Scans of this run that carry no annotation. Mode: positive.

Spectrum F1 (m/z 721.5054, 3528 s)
strong (>30%): 580.5841
medium (5-30%): 183.9597 579.5668

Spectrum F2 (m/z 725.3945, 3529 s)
strong (>30%): 627.6190 681.5200 682.5167
medium (5-30%): 364.2386 483.3110 563.6152 600.4569 601.6223 605.6710 626.6833 666.4575 667.3547 679.7032
weak (<5%): 561.6233

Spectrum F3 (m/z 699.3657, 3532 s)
strong (>30%): 323.3133 325.3258 682.2299
medium (5-30%): 305.3507 306.2634 324.3352 340.0372 341.0203 341.9864 681.0474
weak (<5%): 307.3419

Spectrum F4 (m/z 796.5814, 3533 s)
strong (>30%): 737.5535 796.5902
medium (5-30%): 615.6334 616.6836 618.9535 633.7405 634.7291 753.6649
weak (<5%): 614.7184 617.7839 632.5930 655.7980 716.7111 760.6266

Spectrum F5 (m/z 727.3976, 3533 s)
strong (>30%): 602.5511 628.9789 629.7590 646.4552 683.5399 691.4625
medium (5-30%): 264.1219 396.4293 438.3808 538.4354 546.6976 565.5923 585.3760 667.7861

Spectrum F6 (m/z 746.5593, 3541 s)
strong (>30%): 184.2201 321.2872 335.3561 465.2768 475.0741 482.3351 490.7150 491.5331 622.5239 635.0577 737.9932
medium (5-30%): 163.9933 463.1974 710.2885

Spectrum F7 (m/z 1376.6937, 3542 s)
strong (>30%): 768.3943 771.5930 943.8910 960.7137 985.7452 992.8914 1135.9755 1226.1697 1235.9900 1308.2203 1332.7657 1354.9086 1357.9436 1358.9193

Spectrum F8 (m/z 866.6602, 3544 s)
strong (>30%): 183.9732
medium (5-30%): 582.3754

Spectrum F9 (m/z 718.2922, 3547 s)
strong (>30%): 184.0709 699.5581 700.4446
medium (5-30%): 314.0118 326.2533 351.1135 378.3079 379.4065 489.5106 576.7469 643.7244 657.5735 662.3418 674.5962

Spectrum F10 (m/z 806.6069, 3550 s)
strong (>30%): 497.3150 551.3742
medium (5-30%): 184.0063 390.2385 391.2085 666.5323
weak (<5%): 417.2672 498.3751

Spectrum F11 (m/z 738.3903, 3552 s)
strong (>30%): 184.0730 185.0768
medium (5-30%): 120.9665 121.1007 146.9816 164.0076 186.0773 264.2676 294.3145 695.4901
weak (<5%): 97.1012 292.2982 295.3199 591.5742

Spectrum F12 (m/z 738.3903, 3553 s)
strong (>30%): 184.0457 378.2628 591.6418 597.5604 613.5839 695.5901 720.5878
medium (5-30%): 185.0241 311.2691 558.6051 592.6746 614.5971 651.4614 693.5182

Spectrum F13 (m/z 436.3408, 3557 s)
strong (>30%): 123.1074 383.3808 391.2787 430.3708
medium (5-30%): 96.0863 139.0513 177.1405 296.6987 309.2003 365.2224 366.2312 428.2033

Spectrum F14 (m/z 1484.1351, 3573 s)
strong (>30%): 392.4447 780.5959
medium (5-30%): 389.3868 639.6704 704.0790 704.6908 746.8339 762.6501 954.8149 1003.1476 1030.9745
weak (<5%): 448.4171 563.5155 705.7513

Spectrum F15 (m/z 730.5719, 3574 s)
strong (>30%): 364.2568 367.2988
medium (5-30%): 392.2731 418.2872 712.5538

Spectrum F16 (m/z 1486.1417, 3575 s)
strong (>30%): 392.2876 780.6173 781.6340 782.6146
medium (5-30%): 389.3165 390.2793 393.3508 704.6437 705.5898 955.8442 956.9125 1031.0326 1031.9703 1032.9371

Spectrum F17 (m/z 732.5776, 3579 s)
strong (>30%): 184.0731
medium (5-30%): 367.3203 368.3238 369.3268

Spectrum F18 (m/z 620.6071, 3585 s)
strong (>30%): 575.6467 602.6608
medium (5-30%): 280.2456 313.3076 314.2788 356.3543 364.3503 433.1259 603.5464
weak (<5%): 263.2975 282.2258 289.3412 382.3812

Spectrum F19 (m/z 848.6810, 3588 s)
strong (>30%): 184.0731
medium (5-30%): 167.9794

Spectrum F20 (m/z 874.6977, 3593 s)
strong (>30%): 689.8828 733.7754 787.5004 814.5112 856.6813
medium (5-30%): 592.4393 601.7102 671.5588 751.8900 815.5770 816.8248 829.9620 831.7504 832.4685

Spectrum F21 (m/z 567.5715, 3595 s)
strong (>30%): 281.2751 282.2769 283.2643 309.3735 310.3170 311.3002 328.3738 549.7019
medium (5-30%): 299.2608 300.2673 301.2666 312.3826 327.3026 329.3277

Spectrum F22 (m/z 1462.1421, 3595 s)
strong (>30%): 392.3108 730.6033 731.5802 732.5995
medium (5-30%): 339.3759 340.2546 393.3025 394.2785 589.5930 590.6196 591.6166 980.8611 981.9392 982.9415

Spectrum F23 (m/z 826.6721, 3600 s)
strong (>30%): 685.7435 783.5817
medium (5-30%): 442.3453 443.3241 505.3778 684.7087 703.6659 808.7992
weak (<5%): 487.1954 664.5991

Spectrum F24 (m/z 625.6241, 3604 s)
strong (>30%): 339.4093 567.6205 607.5519
medium (5-30%): 309.1878 340.3525 341.3240 370.0534 383.1564 415.3597 523.8636 527.8710 553.5461 580.9488 589.5572

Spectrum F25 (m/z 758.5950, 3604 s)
strong (>30%): 184.0730 367.3204 368.3236 369.3266
medium (5-30%): 340.2920 390.2757 391.2795 392.2824
weak (<5%): 293.3029

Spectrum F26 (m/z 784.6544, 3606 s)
strong (>30%): 603.6768 604.6497 622.6324
medium (5-30%): 592.6307 602.6273 606.6473 620.6605 621.6432
weak (<5%): 605.6347

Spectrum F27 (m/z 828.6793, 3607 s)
strong (>30%): 687.6256 785.5341 810.7577
medium (5-30%): 183.9886 685.5452 686.5720 705.5968 769.5497
weak (<5%): 784.8871 811.6344

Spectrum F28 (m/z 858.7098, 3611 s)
strong (>30%): 207.9976 264.2679 602.5886
medium (5-30%): 104.9584 120.9650 184.0731 252.2679 350.9962 426.2546 590.5997 599.7922 620.6016 673.5143 755.2599

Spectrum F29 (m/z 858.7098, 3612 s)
strong (>30%): 782.6571
medium (5-30%): 620.6143 638.6150 673.4934 771.5469 800.6222

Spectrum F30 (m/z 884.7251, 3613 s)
strong (>30%): 264.2683 628.6006
medium (5-30%): 121.1004 184.0728 252.2670 282.2791 364.3465 369.3418 616.5991 620.5724 646.6083
weak (<5%): 137.0682 406.1702 677.6614

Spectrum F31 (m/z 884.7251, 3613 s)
strong (>30%): 808.6465
medium (5-30%): 646.6799 826.7727

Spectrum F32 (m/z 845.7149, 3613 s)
strong (>30%): 184.0730
medium (5-30%): 185.0768 186.0773

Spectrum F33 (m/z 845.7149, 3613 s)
strong (>30%): 184.0302 467.3116 589.1865 827.5786
medium (5-30%): 186.0333 506.2579 507.5472 704.6658 705.7061 747.6483 789.0632 797.6307 810.9521 816.3877

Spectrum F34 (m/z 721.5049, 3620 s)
strong (>30%): 184.0413 648.8118 675.6575 676.9454 702.6768 703.6124
medium (5-30%): 185.1207 370.9741 398.3463 497.4121 549.7645 623.6583 628.5382 649.9116

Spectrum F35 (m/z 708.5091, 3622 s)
strong (>30%): 663.4954 689.6246
medium (5-30%): 257.1378 304.8142 368.3284 423.3383 452.6677 497.4930 540.3889 580.3594 598.6230 635.7700 667.5343

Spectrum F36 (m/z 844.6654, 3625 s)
strong (>30%): 183.9665
medium (5-30%): 184.9871 186.0678 466.3005 506.3991 826.6860
weak (<5%): 788.5110

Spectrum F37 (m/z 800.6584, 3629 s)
strong (>30%): 184.0730
medium (5-30%): 92.0766 175.9857 268.6986 290.7291 306.2773 565.9935 618.4896 649.1765 661.8120 677.8687

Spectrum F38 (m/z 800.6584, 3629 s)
strong (>30%): 184.0428 659.7052 757.6516
medium (5-30%): 512.2063 638.8218 735.7679 782.7428 783.9867

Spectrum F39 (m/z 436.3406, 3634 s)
strong (>30%): 317.9278 391.3624
medium (5-30%): 165.1668 179.1222 243.1867 293.3623 310.2697 324.2287 396.3857 418.3240 419.3350
weak (<5%): 409.2188

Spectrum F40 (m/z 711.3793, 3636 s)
strong (>30%): 337.3098 694.4166
medium (5-30%): 264.2850 319.3618 340.0229 425.3692 530.5885 665.4773 666.5166 693.5258
weak (<5%): 468.3518 563.6270 587.5404

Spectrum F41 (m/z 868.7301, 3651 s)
strong (>30%): 792.7190 810.6825
medium (5-30%): 184.0312 630.7822 648.6082 832.7487 833.8174
weak (<5%): 834.5927

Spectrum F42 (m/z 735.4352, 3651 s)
strong (>30%): 183.9982 379.3788 380.3749 719.3835
medium (5-30%): 185.0240 321.9715 323.0055 361.3382 362.3371 717.8243 718.6018

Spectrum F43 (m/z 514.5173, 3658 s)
strong (>30%): 191.1263 374.2983 406.4294 478.4752

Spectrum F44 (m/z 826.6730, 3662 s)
strong (>30%): 184.0731 826.6646
weak (<5%): 167.9791 212.8359 215.8965 326.1325 431.8763 533.9140 592.4518 627.3220 672.1912

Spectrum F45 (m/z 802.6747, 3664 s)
strong (>30%): 640.6465
medium (5-30%): 661.8501 759.5641 785.3416
weak (<5%): 411.4384

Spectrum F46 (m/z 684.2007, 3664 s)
strong (>30%): 149.0449 221.0844 225.0429 341.0177 355.0701 359.0284
medium (5-30%): 167.0554 239.0949 281.0510 285.0096 299.0616 400.9849 418.9952 429.0889

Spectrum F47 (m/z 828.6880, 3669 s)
strong (>30%): 184.0732
medium (5-30%): 185.0771
weak (<5%): 645.4833

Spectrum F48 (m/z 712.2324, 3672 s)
strong (>30%): 292.8940 367.4457 368.4446 439.4332 440.5175 606.8480 667.5869 668.5157 695.5262 696.6094
medium (5-30%): 456.4787 566.6987 615.7490 650.6519

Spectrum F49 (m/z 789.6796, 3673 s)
strong (>30%): 755.7758 771.7889
medium (5-30%): 185.0080 246.2260 294.3237 391.1959 439.2837 495.3793 523.5881 653.1097 671.8921 753.7599 772.4714 777.3176

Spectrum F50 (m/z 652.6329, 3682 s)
strong (>30%): 341.3463 342.3727 634.7776
medium (5-30%): 145.0770 157.0833 170.1362 173.1949 211.1820 214.0664 367.3383 368.3034 579.7147 594.7848 635.6161

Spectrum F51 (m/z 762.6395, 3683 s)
strong (>30%): 183.9878 762.6486
weak (<5%): 185.0014

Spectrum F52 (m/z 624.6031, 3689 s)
strong (>30%): 203.1755 314.3513 606.6273 615.5981
medium (5-30%): 131.0723 158.1657 158.8138 171.1723 210.0247 223.0766 357.4186 385.3612 553.2086 607.7957

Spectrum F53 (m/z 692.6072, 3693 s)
strong (>30%): 674.6675
medium (5-30%): 551.6080 577.3209 647.4999 656.7343 675.6299
weak (<5%): 335.3392

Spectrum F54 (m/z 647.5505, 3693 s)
strong (>30%): 287.1751 288.2991 342.2936 629.6202
medium (5-30%): 204.1552 269.2729 270.3406 280.3068 289.3150 343.2790 361.3789 362.2744 363.3430 630.6697

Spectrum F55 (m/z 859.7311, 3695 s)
strong (>30%): 184.0730 207.9977 674.5192
medium (5-30%): 120.9659 185.0765 209.0019 652.5363
weak (<5%): 186.0772

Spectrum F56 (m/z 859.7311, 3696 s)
strong (>30%): 506.3363 507.3184 674.6052 772.4376
medium (5-30%): 207.8995 403.3663 415.4446 416.4027 466.3010 467.3481 652.6803 692.6582 761.5782 841.5864

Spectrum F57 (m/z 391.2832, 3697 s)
strong (>30%): 148.9909 167.0778 279.1186 294.2862
medium (5-30%): 235.2201 261.1583 295.2427 373.3329
weak (<5%): 107.0978 293.3465

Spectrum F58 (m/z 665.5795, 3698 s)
strong (>30%): 496.2671 497.2713 552.3306 553.3338 609.3971
medium (5-30%): 100.1118 252.2340 310.3080 343.3106 381.3459 551.3220 551.6360 608.3901 648.5466

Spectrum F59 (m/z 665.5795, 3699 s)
strong (>30%): 609.4316
medium (5-30%): 381.3983 552.8701 553.4719 608.3721 621.3890 630.6218 647.6832 648.6293

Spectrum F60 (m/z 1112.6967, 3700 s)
strong (>30%): 787.3302 843.3912 899.4539
medium (5-30%): 731.2660 955.5174
weak (<5%): 675.2054

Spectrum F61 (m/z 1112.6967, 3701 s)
strong (>30%): 955.5509 1011.6123 1067.6206
medium (5-30%): 899.4928

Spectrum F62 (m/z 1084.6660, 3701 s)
strong (>30%): 1067.7172
medium (5-30%): 1011.7191 1067.0541
weak (<5%): 476.3959 1025.1135

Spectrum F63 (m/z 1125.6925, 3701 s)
strong (>30%): 787.3240 843.3901 899.4550
medium (5-30%): 168.0604 207.9833 247.1360 289.9216 373.3214 658.3730 870.9851 873.9891 939.0207 955.5245 1078.8026

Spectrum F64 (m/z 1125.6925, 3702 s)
strong (>30%): 955.6112 1011.5460 1067.6926
medium (5-30%): 899.5016 1107.6105
weak (<5%): 1012.6396

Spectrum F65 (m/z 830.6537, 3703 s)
strong (>30%): 787.6565 830.6465
medium (5-30%): 184.1125 414.4929 650.8031 689.6531 707.7966 812.9637
weak (<5%): 667.6266

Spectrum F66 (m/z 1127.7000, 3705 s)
strong (>30%): 956.6071 957.6469 1012.8572 1013.7717 1069.7874
medium (5-30%): 683.2261 900.6628 901.5522 902.4717 955.4688 1011.5505 1053.9181 1068.1970 1109.8744

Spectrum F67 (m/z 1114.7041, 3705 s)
strong (>30%): 788.3333 789.3375 844.3951 845.3986 900.4570 901.4613
medium (5-30%): 732.2730 733.2734 787.3319 843.3888 956.5250 957.5219 1013.5883
weak (<5%): 731.2685

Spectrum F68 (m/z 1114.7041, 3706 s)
strong (>30%): 957.5511 1013.5868 1069.6760
medium (5-30%): 956.5490 1012.6007 1068.8699
weak (<5%): 901.4594

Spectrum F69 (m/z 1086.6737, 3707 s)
strong (>30%): 1013.5760 1069.6357
medium (5-30%): 450.2902 460.2672 498.2959 628.5587 898.5156 934.2583 945.7836 953.8033 1001.7657 1026.9680 1038.4296 1068.9781

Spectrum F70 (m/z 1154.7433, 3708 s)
strong (>30%): 955.6257 1011.5830 1067.6134
medium (5-30%): 503.5121 577.3567 1068.4113 1095.0361 1136.6865
weak (<5%): 933.5791 1012.8502 1042.6426 1124.6160

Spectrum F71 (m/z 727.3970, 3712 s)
strong (>30%): 351.3130 353.4023 710.3512
medium (5-30%): 333.3383 335.2905 339.9373 352.3925 443.0309 539.5219 592.6718 621.2406 709.2141

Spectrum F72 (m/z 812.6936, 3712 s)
strong (>30%): 184.0730 207.9975
medium (5-30%): 120.9660 146.9815 185.0759 186.0777 284.2947 605.5484 627.5297 632.6328 812.7030
weak (<5%): 110.0211

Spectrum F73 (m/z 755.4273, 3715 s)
strong (>30%): 614.6196 695.6227 696.4493 697.6171 736.5594 737.5806
medium (5-30%): 364.3325 392.3150 575.7961 621.3813 657.6289 674.5029 691.6633 711.7731

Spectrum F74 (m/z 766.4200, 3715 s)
strong (>30%): 264.2680
medium (5-30%): 164.0080 184.0730 252.2679 282.2790 339.2880 625.5165
weak (<5%): 120.9657 604.5979

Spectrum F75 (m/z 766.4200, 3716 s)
strong (>30%): 184.1019 586.8212 641.7812 642.7030 723.5476 747.9471
medium (5-30%): 185.0475 264.2510 588.8591 603.5928 604.7711 623.2314 625.5574 668.3369

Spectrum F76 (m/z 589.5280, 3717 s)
strong (>30%): 517.3907 571.5351
medium (5-30%): 307.2547 309.2782 431.1800 518.5228 572.5128 573.3967

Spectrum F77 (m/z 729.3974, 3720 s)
strong (>30%): 91.9005 91.9319 106.8493 169.1007 181.8174 181.9718 184.0732 217.7863 280.0616 341.9824 363.2741 525.4056 656.8362 678.2424

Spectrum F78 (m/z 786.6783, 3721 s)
strong (>30%): 184.0822 645.4807 727.4327 743.5076
medium (5-30%): 207.9948 503.3181 522.4630 579.9265 624.6617 663.6570 740.6979 744.2574 754.9225 769.8851

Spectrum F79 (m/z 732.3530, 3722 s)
strong (>30%): 184.0730 732.3531

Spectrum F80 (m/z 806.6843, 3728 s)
strong (>30%): 264.2603 626.6621 644.6858
medium (5-30%): 628.6530
weak (<5%): 278.2798

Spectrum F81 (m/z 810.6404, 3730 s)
strong (>30%): 630.6712 648.6620 751.5959
medium (5-30%): 183.9657 627.5513 628.7617 629.6887 632.7037 669.7723
weak (<5%): 647.7115

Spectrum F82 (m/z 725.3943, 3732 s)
strong (>30%): 351.3647 708.2900
medium (5-30%): 333.3500 340.0335

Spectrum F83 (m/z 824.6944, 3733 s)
strong (>30%): 146.9814 184.0731 620.6049 642.6188 766.5890
medium (5-30%): 106.8507 262.2531 263.2538 341.8245 370.1686 480.4716 500.8318 606.4866 684.6102

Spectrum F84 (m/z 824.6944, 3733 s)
strong (>30%): 645.6967 766.5458 807.7311
medium (5-30%): 280.2582 643.5785 644.7106 646.5247 647.7585 661.7605 663.8109 702.6870 783.9000 789.4131 790.5323

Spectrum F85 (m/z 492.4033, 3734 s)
strong (>30%): 402.8942 464.4436 474.1604 474.8900

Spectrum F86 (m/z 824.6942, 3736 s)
strong (>30%): 146.9813 184.0730 263.2553 619.5971 641.5906 765.5782
medium (5-30%): 262.2533 302.7931 388.1841 414.9294 581.4229 643.1161 803.5274 803.7885

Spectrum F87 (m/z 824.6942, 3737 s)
strong (>30%): 643.7152 644.7628 662.8003 765.6394
medium (5-30%): 626.6609 646.6622 661.8458 763.8199 806.0159 806.7621 808.1787

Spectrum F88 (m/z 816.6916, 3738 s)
strong (>30%): 184.1084 466.1959 576.3030 654.7720 675.5533 798.6143
medium (5-30%): 277.0619 339.9899 504.5363 548.6138 693.5677 716.9646 773.4832 790.9827

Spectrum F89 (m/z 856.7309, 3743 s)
strong (>30%): 184.0072 769.5895 797.6337 813.5565
medium (5-30%): 378.8810 488.4019 649.6521 671.5244 673.6675 676.5901 770.5133 821.9951 838.5969 839.6224

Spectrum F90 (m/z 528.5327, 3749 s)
strong (>30%): 389.1902 469.1137 488.1725 510.4380 511.4919
medium (5-30%): 332.3585

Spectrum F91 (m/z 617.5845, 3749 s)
strong (>30%): 264.2191 305.1966 307.2765 309.3723 333.3041 599.5359
medium (5-30%): 233.1831 247.2344 265.2682 287.2307 310.3511 351.3410 417.3557 601.4266

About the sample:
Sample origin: Mus musculus
Acquired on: LTQ Orbitrap Velos
Study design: Lipidomics of C57BL/6J mouse cortex after infection with wild-type West Nile virus, an E218A mutant, or mock inoculation with PBS. Samples were collected at 1, 2, 4 and 6 days after infection with 5 mice per group.
This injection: method: LC-MS/MS lipidomics, positive mode, C18 150 mm; treatment: wild-type West Nile virus; strain: C57BL/6J; time: 1 days; material: brain cortex; extract: MPLEx chloroform/methanol, lipid phase
Study: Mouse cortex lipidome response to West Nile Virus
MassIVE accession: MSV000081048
